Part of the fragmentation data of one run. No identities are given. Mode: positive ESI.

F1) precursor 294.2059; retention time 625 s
>50%	221.118
10-50%	203.107 161.096 165.055
<10%	179.107 175.112 149.024 150.027 277.180

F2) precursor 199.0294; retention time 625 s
>50%	125.003
10-50%	158.003 106.992 176.014 97.008
<10%	148.019 78.997 130.008

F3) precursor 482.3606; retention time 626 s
>50%	104.107
10-50%	482.361 184.074
<10%	86.097 125.000

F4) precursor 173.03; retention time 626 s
>50%	150.014 122.019
10-50%	132.004 99.003
<10%	173.030 145.035 97.008

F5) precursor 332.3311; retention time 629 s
>50%	332.331
10-50%	91.054 240.269
<10%	119.086

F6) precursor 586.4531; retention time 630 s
>50%	89.060
10-50%	133.086 85.101 229.217 131.107 177.112
<10%	283.175 542.284 87.044 447.347 273.242 83.086 185.191 141.164 239.149 107.070 287.257 117.091 99.117 131.071 147.102

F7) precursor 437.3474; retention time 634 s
>50%	89.060 85.101
10-50%	133.086 87.081 177.112 195.123 103.075 243.232
<10%	141.164 99.117 185.190 83.086 87.044 131.107 229.217 107.070 97.101 209.077 81.070 207.082 147.102

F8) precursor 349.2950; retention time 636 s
>50%	89.060 85.101
10-50%	87.081
<10%	131.107 87.044 103.075 83.086 229.216 141.164 99.117 147.102 185.190 133.086 243.232 107.070 97.101 287.258 349.296

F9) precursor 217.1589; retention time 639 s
>50%	217.159
10-50%	171.117 199.148
<10%	157.101 161.096 159.117 133.101 173.133 184.125 170.109 119.086 175.148 143.086 175.112 156.094 145.101 80.948 166.029 147.117

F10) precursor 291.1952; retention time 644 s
>50%	203.107 147.044 235.133 259.169 179.071
<10%	249.185

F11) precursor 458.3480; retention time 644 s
>50%	315.180 89.060 121.065 133.086 165.091
10-50%	441.321 291.231 85.101 209.118 247.205 177.112 149.097
<10%	93.070 147.081 227.127 135.081 163.112 447.348 91.054 87.044 271.155 335.257 95.049

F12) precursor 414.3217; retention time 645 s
>50%	271.154 121.065 89.060 165.091
10-50%	133.086 85.101 209.117 397.294
<10%	93.070 291.231 177.112 396.419 183.102 147.081 227.129 149.097 247.207 135.081 95.050 95.086 91.055 119.050 297.279 103.055

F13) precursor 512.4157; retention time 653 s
>50%	89.060 133.086
10-50%	177.112 85.101 495.390
<10%	327.201 257.248 117.091 447.348 301.273 97.101 87.044 111.117 221.139 213.222 239.149 99.117 283.175 107.070 169.196

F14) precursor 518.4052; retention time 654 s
>50%	104.107 518.407
10-50%	132.102
<10%	86.097

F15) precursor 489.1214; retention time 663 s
>50%	489.121
<10%	323.102 363.056 171.063 155.068 83.010 127.037 453.258 325.100 451.224 85.065 313.127

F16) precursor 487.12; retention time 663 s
>50%	487.122
10-50%	361.058
<10%	83.010 171.062 323.102 155.068 127.037 364.075 89.059 451.217

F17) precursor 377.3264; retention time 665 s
>50%	89.060 85.101
10-50%	87.081 103.075 131.107
<10%	97.101 87.044 133.086 111.117 257.247 107.070 147.102 99.117 195.123 117.091 113.133 83.086 377.323 297.240 315.289 169.195

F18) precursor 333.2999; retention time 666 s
>50%	89.060 85.101
10-50%	151.096
<10%	189.074 203.089 103.075 87.044 161.042 83.086 122.979 97.101 107.071 117.091 104.968 231.120 175.058 111.117 217.105 99.117 131.107 147.102 191.143 163.058

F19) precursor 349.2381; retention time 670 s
>50%	317.212 191.107
10-50%	203.128 125.096 107.086 97.101 135.081 261.186 163.075 153.091 289.216
<10%	79.055 81.070 135.117 171.102 93.070 109.101 153.128 231.160 83.086 175.112 165.128 233.154 137.096 91.054 85.101 163.113 109.065 157.123 95.086

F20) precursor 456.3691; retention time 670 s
>50%	247.206
10-50%	271.154 305.248 121.065 135.080
<10%	89.060 165.091 193.123 439.342 85.102 133.086 175.112 447.350

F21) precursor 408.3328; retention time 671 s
>50%	117.055
10-50%	89.060
<10%	85.101 112.876

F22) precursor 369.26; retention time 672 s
>50%	369.262
10-50%	324.326
<10%	109.101 157.104 118.121 85.029 119.100 125.927 84.925

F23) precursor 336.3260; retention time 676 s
>50%	95.086 81.070 319.300 109.101
10-50%	83.086 301.289 97.101 123.117 336.326 121.101 135.117 133.101 147.117 107.086 119.086 111.117 105.070 93.070 161.133 149.132 114.092 100.076 137.133 91.054 79.055 97.065 175.148
<10%	85.101 163.148 111.081 219.210 128.107 151.148 189.164 165.164 235.242

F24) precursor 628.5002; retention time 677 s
>50%	89.060 133.086
10-50%	177.112 85.101
<10%	117.091 611.472 87.044 97.101 447.348 83.086 329.306 285.279 111.117 628.506 107.070

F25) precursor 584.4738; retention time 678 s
>50%	89.060 133.086
10-50%	177.112 85.101
<10%	567.448 285.278 371.229 97.101 87.044 117.091 447.351 329.305 83.086 107.070 283.176 111.117 221.138 99.117 327.202 197.227

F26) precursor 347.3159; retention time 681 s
>50%	89.060
10-50%	151.097 85.101 133.086
<10%	107.070 97.101 175.058 161.042

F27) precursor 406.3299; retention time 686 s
>50%	406.330 360.324
10-50%	283.263

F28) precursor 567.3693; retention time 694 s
>50%	277.177 327.160
<10%	226.953 90.977 158.964

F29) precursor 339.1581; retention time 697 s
>50%	339.157 142.939

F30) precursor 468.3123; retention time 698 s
>50%	144.009
10-50%	397.275 468.312 94.026

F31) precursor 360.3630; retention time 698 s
>50%	360.363
10-50%	91.054 268.300
<10%	119.086

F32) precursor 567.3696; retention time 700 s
>50%	277.177 226.952 567.370
10-50%	90.977 158.965 327.160 429.319 371.166
<10%	319.826 420.292 516.593 404.194 202.999

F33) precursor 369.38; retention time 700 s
>50%	324.326 369.384
<10%	86.097

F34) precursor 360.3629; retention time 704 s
>50%	360.363
10-50%	91.054 268.300
<10%	119.086

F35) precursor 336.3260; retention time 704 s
>50%	95.086 81.070 319.300 109.101 83.086 97.101
10-50%	301.288 121.101 123.117 336.326 135.117 133.101 93.070 90.977 107.086 111.117 161.133 149.133 119.086 137.133 147.117 100.076 175.148 114.092 105.070 158.964 111.081 79.055 139.112 97.065
<10%	151.149 128.107 189.164 163.149 85.102 91.054

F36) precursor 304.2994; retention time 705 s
>50%	304.300
10-50%	80.050
<10%	91.054 212.238 292.322

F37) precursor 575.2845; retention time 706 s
>50%	575.285
10-50%	371.163 455.335
<10%	439.151 495.327 142.939 265.103 471.330

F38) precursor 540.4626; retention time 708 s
>50%	76.040 298.238
10-50%	149.133 316.248 109.101 135.117 121.101 123.117 95.086 83.086 223.206 311.295 256.264 81.070 205.196 97.101 107.086
<10%	376.322 390.335 284.295 252.233 111.117 270.243 499.377 522.521 93.070 283.263 369.852 137.133 372.171 99.066 92.085

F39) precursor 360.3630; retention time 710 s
>50%	360.363
10-50%	91.054 268.300
<10%	119.086

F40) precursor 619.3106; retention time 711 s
>50%	619.311
10-50%	587.437 499.364
<10%	192.004 431.929 95.879 194.087 503.379

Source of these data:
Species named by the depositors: Pseudonitzschia
Acquired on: Q-Exactive
Material: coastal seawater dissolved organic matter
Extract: unfiltered
Setting: coastal seawater site
Data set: Pseudonitzschia Metabolomes
Repository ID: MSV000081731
